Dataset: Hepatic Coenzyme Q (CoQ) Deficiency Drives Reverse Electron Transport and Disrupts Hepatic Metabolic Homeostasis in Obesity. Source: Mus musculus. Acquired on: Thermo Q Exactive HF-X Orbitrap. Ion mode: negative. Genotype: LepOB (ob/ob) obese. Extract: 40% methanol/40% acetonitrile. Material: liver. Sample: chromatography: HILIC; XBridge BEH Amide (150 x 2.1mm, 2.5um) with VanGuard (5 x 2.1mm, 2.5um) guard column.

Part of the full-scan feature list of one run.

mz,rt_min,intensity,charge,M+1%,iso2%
156.943,4.83,2.1e4,-,-,-
180.924,4.85,2.0e5,-,-,-
103.957,4.85,1.9e5,-,-,-
147.020,4.85,8.7e4,-,-,-
123.957,4.85,8.2e4,-,-,-
157.872,4.85,7.9e4,-,-,-
124.350,4.85,4.8e4,-,-,-
142.999,4.85,4.8e4,-,-,-
118.005,4.85,4.0e4,-,-,-
198.990,4.85,3.8e4,-,-,-
453.927,4.85,3.6e4,-,-,-
604.989,4.85,3.1e4,-,-,-
266.019,4.85,2.4e4,-,-,-
403.992,4.85,2.2e4,-,-,-
207.927,4.85,1.6e4,-,-,-
132.924,4.85,1.5e4,-,-,-
123.982,4.87,1.7e5,-,-,-
340.020,4.87,1.2e5,-,-,-
84.009,4.87,1.1e5,-,-,-
123.931,4.87,1.0e5,-,-,-
298.972,4.87,9.9e4,1,22,-
121.004,4.87,6.6e4,-,-,-
435.010,4.87,4.9e4,-,-,-
417.322,4.87,4.7e4,-,-,-
370.017,4.87,4.3e4,-,-,-
446.003,4.87,4.2e4,-,-,-
386.983,4.87,3.5e4,-,-,-
487.142,4.87,3.2e4,-,-,-
468.986,4.87,3.0e4,-,-,-
126.905,4.87,2.9e4,-,-,-
132.840,4.87,2.6e4,-,-,-
213.015,4.87,2.5e4,-,-,-
123.020,4.87,2.3e4,-,-,-
234.921,4.87,2.1e4,-,-,-
566.992,4.87,2.0e4,-,-,-
216.944,4.87,2.0e4,-,-,-
221.906,4.89,9.6e4,-,-,-
135.971,4.89,3.8e4,-,-,-
304.034,4.89,1.8e4,-,-,-
389.106,4.89,1.8e4,-,-,-
